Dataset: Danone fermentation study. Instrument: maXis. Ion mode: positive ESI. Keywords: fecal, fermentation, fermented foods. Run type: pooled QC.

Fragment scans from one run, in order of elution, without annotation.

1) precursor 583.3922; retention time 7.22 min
81.0348 7
117.0929 5
175.1342 14
176.1372 9
186.1347 14
256.0042 5
309.2635 6
313.2036 6
352.1119 7
365.1321 6
366.0799 7
395.3984 5
404.8547 6
425.1427 8
450.7777 6
505.3327 6
508.7675 6
544.8543 6
576.4230 5
580.9169 16
581.3980 7
583.3943 100

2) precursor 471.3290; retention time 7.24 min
87.0424 6
138.0106 6
147.1155 5
164.9385 5
190.9615 4
193.1388 8
223.0935 4
251.0459 4
310.8885 4
363.1806 6
372.8332 4
419.2307 4
437.0117 3
468.4797 4
468.5361 7
471.3306 100

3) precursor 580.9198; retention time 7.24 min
89.0604 63
117.0888 42
118.0919 40
161.0080 39
161.0818 30
164.9304 32
245.1546 33
247.7539 39
249.0328 32
273.1870 35
329.1960 37
337.0970 46
338.1071 42
351.2926 32
365.1314 100
399.2189 47
420.2128 32
486.9373 44
506.7716 33
572.8913 54
577.3571 33
579.3552 44

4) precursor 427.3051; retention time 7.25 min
175.1319 5
190.9982 4
220.0068 5
262.8882 4
313.2140 7
315.1255 5
348.8260 5
375.1871 6
394.8882 6
411.2697 4
424.4535 5
425.2798 6
427.3017 100

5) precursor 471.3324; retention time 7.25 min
97.1022 7
129.9731 7
136.9267 5
142.9536 5
164.9314 5
239.1455 8
251.0493 25
292.8748 11
307.1135 6
332.9661 6
351.2072 5
363.1653 6
366.8047 5
431.0534 6
437.9133 5
459.8035 6
462.5364 5
468.0324 9
468.8422 5
468.9454 5
469.3323 5
471.3293 100

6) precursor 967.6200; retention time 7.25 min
87.0436 16
88.0454 6
120.9932 6
337.0874 7
337.1096 5
346.8683 10
358.8358 7
382.8633 5
404.8426 5
820.2588 6
875.6047 6
878.5659 6
885.7308 6
902.5232 6
921.4696 6
922.6234 9
923.5866 6
924.6058 6
958.1414 6
963.6725 14
964.6617 8
967.6165 100

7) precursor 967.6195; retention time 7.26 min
175.1287 3
184.0721 3
215.1654 3
253.9875 3
262.9047 3
266.8796 4
337.1087 7
507.7858 3
536.6943 3
568.7169 4
697.0229 3
774.6931 4
863.5626 5
921.6061 11
921.6934 5
922.6191 6
923.6288 4
924.8676 3
962.6561 4
963.6659 11
964.6722 8
967.6190 100

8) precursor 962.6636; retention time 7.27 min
87.0435 35
145.0831 27
157.1154 24
157.9934 23
165.9421 25
224.0237 18
279.0904 20
304.8761 23
321.2137 27
337.1125 20
350.9020 21
488.7650 23
508.8801 18
510.7685 19
660.4907 21
685.0002 27
770.6500 21
826.9791 18
863.5867 19
921.6041 50
922.6052 36
962.6598 100

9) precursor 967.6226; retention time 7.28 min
87.0410 4
140.0356 2
266.8756 2
333.1988 2
337.1078 3
424.8010 3
592.8060 2
615.9695 2
650.7823 3
701.4785 3
716.9229 3
760.7378 3
775.0536 3
819.3903 3
863.5955 4
902.3810 3
922.6034 5
923.6238 2
963.5771 3
963.6649 18
964.6387 3
967.6217 100

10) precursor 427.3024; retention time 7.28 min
87.0416 5
101.0615 6
154.9415 4
165.0926 5
206.1928 5
211.1460 5
251.9340 4
278.2589 4
326.2227 6
346.8127 5
362.8329 4
371.1528 7
379.8707 4
380.8049 6
396.7647 6
411.2520 6
417.9195 5
425.2802 14
427.3030 100

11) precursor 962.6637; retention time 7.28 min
87.0436 62
234.1638 18
290.2583 20
305.0806 13
337.2305 15
366.1412 14
419.0772 22
423.2303 15
429.2865 17
457.2793 14
504.7311 13
601.3792 13
622.7766 14
669.6398 15
755.7303 14
818.7830 13
822.4936 13
833.5543 15
889.3266 19
921.5942 14
922.6050 13
962.6566 100

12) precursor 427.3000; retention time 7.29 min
145.1040 5
205.2028 4
246.8737 4
354.3410 4
402.0265 4
411.2681 7
425.1787 9
425.2398 7
425.2909 26
425.3527 4
427.3035 100

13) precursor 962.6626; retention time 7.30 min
87.0421 33
117.0896 12
175.1327 14
203.1219 11
252.8583 12
261.1675 13
332.9674 12
384.9886 12
405.0070 12
416.2415 12
471.9713 13
526.7554 18
527.3499 14
638.7117 12
668.1002 14
763.8710 12
863.5908 15
875.6165 12
921.6110 35
922.6191 31
956.6265 13
962.6548 100

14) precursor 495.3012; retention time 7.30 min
133.0850 41
147.9800 45
158.9619 30
200.1018 58
258.8187 29
258.8730 27
261.1755 55
288.8551 24
363.1809 33
376.7827 29
389.2638 29
398.8240 48
402.1580 44
408.8584 33
415.2347 26
454.3506 27
465.3687 24
477.3266 38
493.2268 27
495.2987 100

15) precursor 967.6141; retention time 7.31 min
87.0430 7
164.9255 5
178.1346 4
203.1828 4
261.2544 4
324.8319 5
395.1283 4
427.8640 5
455.8814 4
492.7464 5
524.8058 4
652.1635 5
775.6783 4
796.3978 4
921.6119 14
922.6218 8
923.3389 4
952.2390 4
963.6657 18
964.6736 11
965.6665 4
967.6198 100

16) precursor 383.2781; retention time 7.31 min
127.0920 7
142.9427 7
149.0158 5
164.9295 26
175.1130 7
204.0567 10
262.9064 7
264.0962 6
270.8914 6
284.8862 7
299.9728 12
325.8711 6
380.9249 7
381.2559 6
383.2746 100

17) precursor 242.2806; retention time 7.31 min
85.1005 25
99.1176 12
142.9476 100
231.0107 13

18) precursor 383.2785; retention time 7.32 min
89.0603 6
125.1362 4
135.1135 4
164.9307 12
217.0001 3
264.8607 6
265.1390 6
284.8873 10
302.8879 4
306.8736 3
347.3152 4
381.2693 5
383.2761 100

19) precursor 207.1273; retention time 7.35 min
83.0634 13
124.0849 28
148.0869 47
150.0764 14
157.8189 8
165.1138 82
166.0928 11
166.1070 16
207.1253 100

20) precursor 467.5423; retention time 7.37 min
163.1509 12
164.9327 8
170.9447 12
183.2076 9
204.9265 10
242.2817 18
288.8094 10
313.7958 6
337.1142 13
372.1619 7
421.3379 10
462.7981 6
467.5362 100

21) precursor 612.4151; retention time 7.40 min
117.0895 8
118.0954 5
135.0984 5
175.1420 7
186.1227 5
200.1235 5
215.1475 7
283.2506 4
303.2214 7
332.1926 6
358.8006 7
388.8017 10
416.7980 5
440.9196 7
448.2891 5
480.6787 5
530.3735 5
539.2770 5
563.4182 7
600.9886 6
609.9446 5
612.4129 100

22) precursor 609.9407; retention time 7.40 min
81.0327 43
117.0882 36
164.9308 38
175.1314 68
222.0480 32
233.1699 49
244.1630 32
255.2382 48
272.1516 45
296.8463 59
354.8546 41
418.2903 46
437.1274 35
448.2912 39
458.7540 42
501.0321 32
504.9717 32
512.0737 58
601.9220 80
602.9288 46
608.1756 41
609.9384 100

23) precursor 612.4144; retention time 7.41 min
87.0420 5
117.0912 6
145.0618 5
164.9302 4
175.1328 7
178.0861 3
181.0114 4
194.0176 5
224.0304 5
230.2395 4
255.0823 4
262.9012 4
283.2580 4
284.8898 5
295.1859 5
337.1342 5
364.8578 3
447.2953 4
448.2980 6
515.8976 4
609.9368 3
612.4163 100

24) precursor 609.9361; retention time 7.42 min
117.0875 100
164.9274 27
215.1492 25
241.1958 27
244.1614 31
251.1899 35
288.8728 39
294.9412 25
296.8375 30
325.1196 34
326.3357 34
349.2548 27
365.1416 33
395.2962 43
398.7818 54
422.7772 25
429.2823 25
447.2895 52
597.0898 28
599.4446 30
601.4282 27
609.9351 60

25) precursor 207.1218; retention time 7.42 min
124.0875 7
148.0869 17
150.0605 8
152.9936 7
165.1106 37
166.0923 27
166.1133 17
189.9451 7
207.1257 100

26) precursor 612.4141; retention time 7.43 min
81.0321 3
115.0741 4
135.0911 3
157.1040 3
175.1325 5
175.1496 4
186.1244 7
274.1900 4
276.8550 6
283.2983 3
284.2213 4
291.2196 4
310.3172 4
337.0884 4
342.0855 3
360.2466 6
367.2650 3
426.8079 3
545.3425 3
602.4574 6
609.9506 11
612.4162 100

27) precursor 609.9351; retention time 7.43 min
81.0327 37
117.0918 100
186.1246 84
199.0379 35
215.1488 47
226.1562 26
244.1082 29
255.1562 34
291.2136 41
302.2098 38
302.7065 37
302.8267 28
306.8753 40
314.1881 29
331.2352 46
331.8767 37
333.3045 44
365.1400 29
447.2972 47
538.6855 32
591.0182 35
601.4127 29

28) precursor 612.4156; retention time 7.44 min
117.0828 4
175.1365 5
206.1456 4
215.1529 3
244.1697 3
270.3114 3
273.1927 6
337.1000 5
338.1169 3
349.2477 4
482.5628 3
506.7224 4
534.8704 4
563.0457 3
585.3901 6
601.9036 4
605.3462 4
609.4144 5
609.9347 4
610.3599 3
610.4394 6
612.4160 100

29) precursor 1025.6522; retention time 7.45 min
87.0446 25
272.8958 8
290.9126 7
300.8583 7
365.1310 7
418.0899 7
446.9780 9
491.1199 8
500.7775 13
508.2732 10
580.9785 7
628.6843 8
681.1472 11
710.7325 11
805.5114 8
822.6383 8
903.5392 10
979.6519 20
1005.7576 7
1021.6905 26
1023.7327 9
1025.6609 100

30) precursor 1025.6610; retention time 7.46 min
87.0439 4
143.0111 3
198.0675 3
224.0203 3
226.1172 4
288.8643 4
311.1932 5
661.6644 4
678.4748 5
685.6602 4
763.4938 4
848.8872 5
865.5960 4
921.6230 6
927.9192 4
958.0503 4
979.6498 8
980.6614 11
981.6406 5
1021.7224 13
1022.7306 6
1025.6611 100

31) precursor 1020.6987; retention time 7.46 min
87.0443 94
101.0788 29
142.9472 27
203.1206 23
299.1501 22
336.9275 29
365.1178 23
420.7570 30
446.2314 29
482.7524 23
514.6937 22
587.2471 26
602.6015 30
645.7921 23
647.3920 23
805.0483 22
880.5754 25
921.5856 23
951.6754 22
979.6694 30
980.6827 22
1020.6967 100

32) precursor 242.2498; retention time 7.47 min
85.1012 8
141.1605 4
142.9462 23
143.1026 4
173.1779 6
179.0820 4
182.1870 4
206.1928 4
216.9170 4
229.9292 7
240.1110 4
242.2482 100

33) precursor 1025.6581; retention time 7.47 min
87.0424 10
88.0458 4
156.9933 4
226.1184 3
234.1831 5
333.8508 3
372.8635 3
470.8131 4
519.3949 5
633.3950 3
749.4525 3
833.5606 4
921.6142 6
923.0742 5
934.6450 4
966.7082 4
979.6390 6
980.6415 7
990.3295 4
1021.7086 12
1022.7062 6
1025.6626 100

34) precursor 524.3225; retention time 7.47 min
81.0318 9
87.0434 8
164.9384 10
203.1241 13
257.8708 9
259.1568 6
268.3090 8
278.0082 6
286.8327 6
297.2038 6
301.1637 10
337.1068 12
359.2048 6
381.1989 9
403.1915 6
426.8220 6
453.1132 7
501.1158 8
507.4047 6
521.3251 7
522.5930 57
524.3288 100

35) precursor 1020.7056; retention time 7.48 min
83.0868 17
87.0399 64
115.9648 18
145.9294 22
189.0035 18
226.1154 21
231.1389 29
284.8907 31
299.1521 22
322.8779 27
412.0643 19
550.7485 22
630.7858 19
631.3799 18
766.5906 18
879.5239 24
906.4420 31
921.6210 26
922.0356 21
932.3910 20
980.6646 26
1020.7050 100

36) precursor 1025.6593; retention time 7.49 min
87.0435 4
125.0573 5
145.0850 7
166.9207 4
198.0920 4
226.1149 4
233.1815 5
247.2099 4
296.8385 4
445.1736 5
461.9071 5
630.8786 6
879.2084 4
951.7518 4
962.5544 4
979.6541 4
979.6967 7
980.6467 5
981.6409 5
1022.7163 6
1023.7270 5
1025.6580 100

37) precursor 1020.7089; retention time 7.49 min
87.0428 59
117.0748 21
164.9110 22
203.8248 30
305.0716 17
322.8641 19
337.2325 24
338.2328 16
365.1300 22
393.2538 18
578.7356 16
587.2980 16
590.7906 16
620.9016 24
645.8820 18
658.1668 18
691.4152 19
749.4651 18
979.6654 100
979.9752 23
988.6890 30
1020.6948 35

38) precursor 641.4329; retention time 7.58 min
156.0639 4
212.1271 8
233.1818 6
237.1473 7
254.8997 5
262.9147 5
283.2669 7
288.9557 5
311.2974 10
325.1610 6
337.1014 12
371.2198 5
424.8062 8
426.8284 7
520.2596 6
538.7163 6
548.9627 5
563.3890 5
602.1566 5
635.4552 5
637.5491 4
641.4376 100

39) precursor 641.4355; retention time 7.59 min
99.0819 3
122.0955 4
157.1048 4
162.9818 5
175.1357 7
186.1224 14
202.0300 4
216.1509 5
261.2556 4
302.7178 10
311.3239 6
337.1177 7
540.9251 5
542.9902 4
543.2864 4
548.9955 6
581.9442 4
638.5814 7
638.6321 4
638.9557 9
639.4668 10
641.4322 100

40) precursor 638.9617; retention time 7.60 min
117.0893 97
118.0921 97
157.1024 45
163.1513 38
164.9269 42
166.9402 35
175.1336 37
186.1293 80
215.1461 42
233.1788 56
244.1424 54
272.2640 59
283.2542 58
292.8696 38
309.2321 38
389.2478 35
400.2420 38
534.8810 42
592.3789 37
630.4468 38
631.4363 42
636.5869 100

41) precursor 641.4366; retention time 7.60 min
81.0308 3
117.0884 4
149.0650 3
186.1250 8
200.1322 4
215.1430 10
247.8358 4
291.2311 2
302.2090 3
357.8463 3
371.2491 3
389.2513 2
429.2805 2
506.3151 2
557.8324 2
630.4442 6
638.4831 2
638.9471 8
639.2953 2
639.4537 7
639.5670 2
641.4385 100

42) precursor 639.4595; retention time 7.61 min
81.0300 23
117.0903 100
118.0899 20
175.1341 55
215.1470 36
244.1693 25
288.8586 27
331.2318 28
337.1081 41
380.3265 21
389.2456 25
407.2928 25
447.2888 29
488.3154 20
533.4028 24
545.5117 26
560.7576 27
563.3735 20
619.2843 22
633.6216 28
636.5887 25
639.4594 85

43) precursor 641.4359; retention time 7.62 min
117.0910 3
135.1070 2
142.9517 3
175.1317 7
186.1275 3
215.1450 2
233.1736 6
291.2148 4
313.1915 2
331.2261 3
339.1058 3
365.1362 3
384.8141 2
390.8298 2
418.2955 4
486.1668 2
630.4570 5
638.6121 3
638.9575 5
639.4064 5
639.4627 7
641.4357 100

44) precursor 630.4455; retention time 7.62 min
117.0897 100
175.1326 26
186.1244 65
215.1425 39
233.1809 21
244.1655 30
262.9610 9
271.1973 9
273.1829 19
291.2095 18
292.2224 14
313.1985 11
407.3082 9
425.3135 9
435.2925 10
499.8091 9
506.9756 8
523.3900 10
545.3568 9
546.3691 14
579.4153 13
627.0625 9

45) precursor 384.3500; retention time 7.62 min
97.1013 5
100.0762 12
111.1155 9
123.1110 6
129.1151 8
135.1182 10
164.9363 7
167.1454 5
184.1624 5
212.1989 5
216.1890 9
247.2513 6
282.2802 7
303.3020 12
321.3123 12
324.3034 5
338.2915 6
338.3409 100
338.7619 7
339.3456 18
340.3569 5
368.4020 6

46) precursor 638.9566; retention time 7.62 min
76.0748 38
84.9210 56
87.0567 52
111.0830 48
117.0921 99
175.1310 91
233.1699 74
236.8825 32
244.1700 62
255.1442 36
283.2741 35
290.9009 32
337.1029 56
338.1264 38
365.1374 31
470.2651 38
505.3612 32
516.5688 42
618.9484 32
630.4427 70
636.5797 100
638.9550 88

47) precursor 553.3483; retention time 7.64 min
81.0322 7
87.0423 32
88.0440 4
89.0594 4
170.0929 5
201.1095 8
202.0279 5
239.2420 6
317.0099 6
337.1066 6
338.1175 4
444.8070 5
472.2743 5
472.7765 5
530.3589 5
530.8455 11
545.3644 6
550.5651 8
550.6251 16
550.8745 10
551.6240 10
553.3478 100

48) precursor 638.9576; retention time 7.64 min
78.9302 40
87.0437 58
117.0921 78
118.0926 26
126.0614 44
158.9733 26
175.1329 41
215.1476 100
238.9033 41
244.1691 27
273.1845 27
283.2789 32
286.8057 27
286.8415 30
331.2304 32
337.1075 38
337.7542 27
349.2624 41
363.9572 26
371.8347 33
380.3272 40
638.9586 79

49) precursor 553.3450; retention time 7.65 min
87.0441 54
142.9451 4
200.1242 8
203.1147 5
223.0604 8
223.0811 6
229.1410 9
242.2797 6
258.1678 12
262.9081 5
337.1026 26
338.0585 5
372.1007 5
382.0199 5
531.9807 6
535.3049 6
536.9890 6
548.4001 7
550.6290 23
550.8583 12
551.6438 14
553.3459 100

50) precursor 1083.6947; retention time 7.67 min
87.0421 9
99.0809 4
156.0292 5
181.1236 4
226.1126 4
236.9388 4
244.8900 4
245.1568 4
300.8864 4
345.2400 4
475.2914 5
605.7111 4
719.4700 4
812.8625 4
936.7616 4
963.2446 5
1037.6976 10
1039.7250 5
1079.7588 6
1080.7399 4
1081.9819 5
1083.7010 100

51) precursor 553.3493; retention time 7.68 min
87.0414 34
88.0397 7
95.0453 8
142.9401 7
164.9288 14
166.9289 9
176.1365 9
200.1236 9
258.1704 7
273.9562 8
280.2599 8
303.0962 8
354.8685 7
356.0601 7
360.3268 11
373.0551 8
391.2467 12
453.9617 15
528.4826 8
550.6261 33
551.6331 13
553.3471 100

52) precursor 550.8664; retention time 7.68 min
79.0562 37
81.0284 29
87.0434 72
145.0892 19
164.9223 34
185.1303 19
200.1256 100
233.0799 23
286.1571 20
300.8649 23
302.8600 31
309.1261 25
337.1099 47
390.8213 22
425.1026 20
479.1983 21
491.2421 24
503.3126 29
508.9820 26
528.4393 33
547.3488 22
547.4937 20

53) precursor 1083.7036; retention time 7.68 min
87.0437 6
133.9767 4
142.9567 7
147.0773 4
182.1278 5
203.1320 5
208.0238 5
224.8930 5
262.9035 4
338.1126 4
692.6538 5
726.6890 4
840.4781 5
845.1797 5
979.6258 5
1010.9487 5
1037.6787 5
1039.6747 4
1039.7655 5
1068.7789 4
1079.7644 7
1083.6998 100

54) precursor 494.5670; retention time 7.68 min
117.0931 6
129.0892 4
136.1512 3
218.0060 4
264.8527 5
311.8645 3
314.8029 4
336.9337 4
361.6516 4
362.9354 6
364.7871 3
375.2510 3
381.2552 4
437.2065 5
469.0574 4
494.5678 100

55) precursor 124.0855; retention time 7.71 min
83.0628 3
124.0874 100

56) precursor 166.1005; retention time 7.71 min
81.8970 5
124.0867 45
125.0664 10
125.0845 7
166.0984 100

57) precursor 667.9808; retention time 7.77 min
113.0579 28
117.0894 69
164.9285 47
186.1224 100
213.0535 30
215.1484 51
244.0640 29
249.9011 29
273.1216 34
273.1949 58
302.7068 47
311.7147 36
346.8301 52
382.3387 31
408.3149 33
563.3769 24
608.8408 24
632.4785 35
661.0224 39
664.4496 30
665.4173 29
666.0196 27

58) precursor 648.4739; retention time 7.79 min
117.0924 13
175.1344 17
204.1570 6
233.1744 8
337.1038 100
338.1049 10

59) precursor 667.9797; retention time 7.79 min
117.0893 54
175.1340 28
176.1401 16
233.1719 33
291.2218 13
302.2071 22
307.1436 14
312.2548 15
369.2637 15
389.2484 14
398.2656 13
409.1235 17
425.3023 13
425.7613 12
596.7123 13
641.3233 16
659.9598 12
660.6711 17
660.9187 24
664.5996 16
665.6093 20
667.9723 100

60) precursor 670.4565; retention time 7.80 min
81.0298 3
117.0918 7
175.1370 3
215.1421 3
216.9300 2
231.0435 3
233.1664 3
285.0229 2
309.0994 2
337.1050 3
389.2545 2
429.3957 3
566.9387 3
589.6257 2
619.4069 3
629.0524 2
659.4669 3
659.9830 2
667.9785 10
668.4758 3
668.5066 4
670.4566 100

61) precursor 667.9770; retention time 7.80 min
76.0638 36
117.0931 100
118.0951 34
175.1317 76
186.1235 29
191.0394 32
213.0511 34
234.1572 28
300.2123 32
302.2162 57
309.2787 34
311.3002 48
315.2010 28
337.1082 78
366.8000 32
382.3377 33
474.7242 34
545.3798 33
582.8882 37
627.9788 29
664.6003 60
667.9734 47

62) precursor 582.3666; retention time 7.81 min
87.0425 40
88.0500 3
101.0546 5
157.1275 4
200.1222 14
203.1254 3
255.1350 4
261.1667 4
271.1490 3
287.1813 6
337.0696 3
337.1046 6
365.1390 5
383.2722 5
423.1842 4
435.9854 5
457.2836 3
558.5399 4
559.3597 7
579.9018 28
580.3877 5
582.3654 100

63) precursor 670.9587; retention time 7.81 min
81.0293 2
87.0442 2
104.0026 2
117.0951 3
164.9335 3
170.1072 2
175.1332 2
211.0311 2
215.1418 5
244.1632 5
284.2058 2
299.1858 2
355.2034 2
371.2449 2
447.2934 2
545.3675 3
659.9653 5
663.0829 2
667.9818 9
668.4754 10
668.9879 9
670.9574 100
